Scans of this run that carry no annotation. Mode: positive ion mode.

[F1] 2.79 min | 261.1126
261.111	858
240.997	186
215.091	174
200.072	214
162.092	166
149.061	999
145.064	146
137.071	154
132.057	595
128.062	158
126.096	154
117.066	174
104.063	295
87.046	429

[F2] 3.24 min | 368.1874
368.190	999
366.232	181
331.227	160
308.169	428
306.159	169
290.151	177
186.119	164
182.109	181
161.055	173
132.013	243
114.069	164
101.045	152
86.007	156
79.056	148

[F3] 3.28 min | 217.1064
217.107	999
189.131	116
174.184	119
144.065	131
140.082	98

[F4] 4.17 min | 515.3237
515.325	489
513.338	59
138.045	52
137.046	999
133.085	41
121.064	30
119.038	47
89.060	61
80.055	35

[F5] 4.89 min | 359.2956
359.293	999
341.281	150
249.182	212
235.170	219
223.172	130
209.154	133
195.139	423
177.164	282
163.112	146
149.134	386
135.118	456
121.102	219
109.102	307
95.086	475

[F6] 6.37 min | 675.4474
675.449	999
673.452	355
508.502	16
311.288	15
299.264	20
207.143	12
157.103	17
131.084	13
117.092	22
93.070	14

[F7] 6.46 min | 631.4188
631.420	999
629.424	543
571.416	25
569.429	47
568.421	29
345.162	24
307.775	20
200.089	21
197.086	18
175.132	34
164.151	19
155.081	20
87.043	18
81.069	25

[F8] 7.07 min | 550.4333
312.296	178
311.295	999
225.125	47
197.129	33
151.123	66
121.103	32

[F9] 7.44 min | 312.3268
310.306	856
296.899	357
296.790	452
293.282	262
273.258	927
268.297	666
243.125	500
201.167	452
199.170	999
117.068	808
81.033	690

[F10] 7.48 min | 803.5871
803.585	999
801.588	44
800.628	14
799.633	13
783.606	16
782.617	14
368.359	37
367.363	26
311.297	21
233.177	16
175.132	16
133.089	19
117.090	12
105.069	13

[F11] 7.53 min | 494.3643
494.361	653
420.333	92
418.311	38
365.241	41
336.235	56
312.290	58
311.293	179
131.083	40
116.996	173
110.064	50
105.071	44
98.986	999
91.055	89
81.068	55

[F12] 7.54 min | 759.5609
759.560	999
757.556	14
756.607	7
755.594	8
369.363	14
368.362	57
367.354	53
311.295	11
292.195	8
283.262	15
265.154	7
227.137	8
184.067	10
99.081	10

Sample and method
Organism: Homo sapiens
MS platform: maXis
Preparation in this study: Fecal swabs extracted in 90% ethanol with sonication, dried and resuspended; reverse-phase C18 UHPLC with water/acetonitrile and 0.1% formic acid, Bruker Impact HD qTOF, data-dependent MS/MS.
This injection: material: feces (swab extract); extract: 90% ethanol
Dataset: AMG 500 09202016
